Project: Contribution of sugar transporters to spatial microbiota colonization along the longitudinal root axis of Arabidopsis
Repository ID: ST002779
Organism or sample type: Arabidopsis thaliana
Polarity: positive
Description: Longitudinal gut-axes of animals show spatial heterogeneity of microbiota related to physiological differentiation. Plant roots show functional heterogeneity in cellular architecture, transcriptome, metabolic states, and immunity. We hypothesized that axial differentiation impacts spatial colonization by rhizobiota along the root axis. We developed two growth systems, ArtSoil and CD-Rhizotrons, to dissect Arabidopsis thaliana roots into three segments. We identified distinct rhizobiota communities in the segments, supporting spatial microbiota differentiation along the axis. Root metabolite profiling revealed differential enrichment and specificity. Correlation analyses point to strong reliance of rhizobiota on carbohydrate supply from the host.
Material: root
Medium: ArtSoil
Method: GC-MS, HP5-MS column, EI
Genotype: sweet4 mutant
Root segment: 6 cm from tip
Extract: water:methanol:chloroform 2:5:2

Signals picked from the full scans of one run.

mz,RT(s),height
369.1,669,2.4e3
267.0,669,3.0e3
349.1,669,2.6e3
217.1,670,3.3e3
205.1,670,2.0e3
221.0,671,2.7e3
114.0,672,3.2e3
128.0,674,6.8e3
208.0,674,2.3e3
348.1,674,2.1e3
293.1,674,2.3e3
223.0,674,1.4e3
317.1,674,1.3e3
150.0,674,2.1e3
334.1,675,6.8e3
70.0,675,5.6e3
132.0,675,4.8e3
115.0,675,4.4e3
245.0,675,4.2e3
244.0,675,3.6e3
116.0,675,3.4e3
143.0,675,2.5e3
246.0,675,1.7e3
306.1,675,1.1e4
216.1,675,1.0e4
72.1,675,7.2e3
292.1,675,7.1e3
142.0,675,6.2e3
163.0,675,6.1e3
172.0,675,4.5e3
103.0,675,4.4e3
160.0,675,3.6e3
349.2,675,3.6e3
221.0,675,3.0e3
135.0,675,2.4e3
205.0,675,2.3e3
191.0,675,2.2e3
99.0,675,2.0e3
350.1,675,1.6e3
262.1,675,1.4e3
